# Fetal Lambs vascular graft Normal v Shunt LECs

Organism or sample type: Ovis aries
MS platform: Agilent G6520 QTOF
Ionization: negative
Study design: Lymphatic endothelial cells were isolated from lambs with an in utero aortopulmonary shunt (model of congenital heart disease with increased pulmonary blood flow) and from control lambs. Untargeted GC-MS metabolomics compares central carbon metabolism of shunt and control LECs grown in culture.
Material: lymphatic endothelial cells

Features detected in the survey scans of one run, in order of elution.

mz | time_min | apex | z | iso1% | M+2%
354.851 | 7.59 | 8.6e2 | - | - | -
252.905 | 7.61 | 1.3e3 | - | - | -
440.853 | 7.61 | 9.8e2 | - | - | -
352.852 | 7.61 | 8.5e2 | - | - | -
350.846 | 7.61 | 8.1e2 | - | - | -
855.978 | 7.62 | 1.3e3 | 1 | 33 | -
361.010 | 7.62 | 1.0e3 | - | - | -
177.044 | 7.62 | 8.8e2 | - | - | -
984.992 | 7.64 | 1.3e3 | - | - | -
158.919 | 7.64 | 8.5e2 | - | - | -
61.989 | 7.64 | 8.1e2 | - | - | -
416.814 | 7.64 | 7.8e2 | - | - | -
445.183 | 7.66 | 1.1e3 | - | - | -
496.889 | 7.66 | 8.0e2 | - | - | -
410.855 | 7.67 | 1.6e3 | - | - | -
285.098 | 7.67 | 1.3e3 | - | - | -
165.001 | 7.69 | 1.1e3 | - | - | -
277.199 | 7.69 | 9.6e2 | - | - | -
436.864 | 7.71 | 1.2e3 | - | - | -
780.028 | 7.71 | 9.6e2 | - | - | -
429.242 | 7.71 | 8.5e2 | - | - | -
176.987 | 7.71 | 8.3e2 | - | - | -
249.154 | 7.71 | 8.3e2 | - | - | -
460.909 | 7.71 | 8.1e2 | - | - | -
416.805 | 7.72 | 9.2e2 | - | - | -
301.215 | 7.72 | 7.8e2 | - | - | -
171.102 | 7.74 | 1.6e3 | - | - | -
365.014 | 7.74 | 9.8e2 | - | - | -
486.942 | 7.74 | 8.6e2 | - | - | -
161.003 | 7.74 | 8.5e2 | - | - | -
204.907 | 7.74 | 8.3e2 | - | - | -
1161.965 | 7.74 | 8.1e2 | - | - | -
278.946 | 7.76 | 1.4e3 | - | - | -
256.898 | 7.76 | 1.3e3 | - | - | -
426.836 | 7.76 | 8.6e2 | - | - | -
420.864 | 7.76 | 8.2e2 | - | - | -
202.986 | 7.77 | 1.5e3 | - | - | -
414.819 | 7.77 | 1.2e3 | - | - | -
138.943 | 7.77 | 1.0e3 | - | - | -
258.915 | 7.77 | 9.4e2 | - | - | -
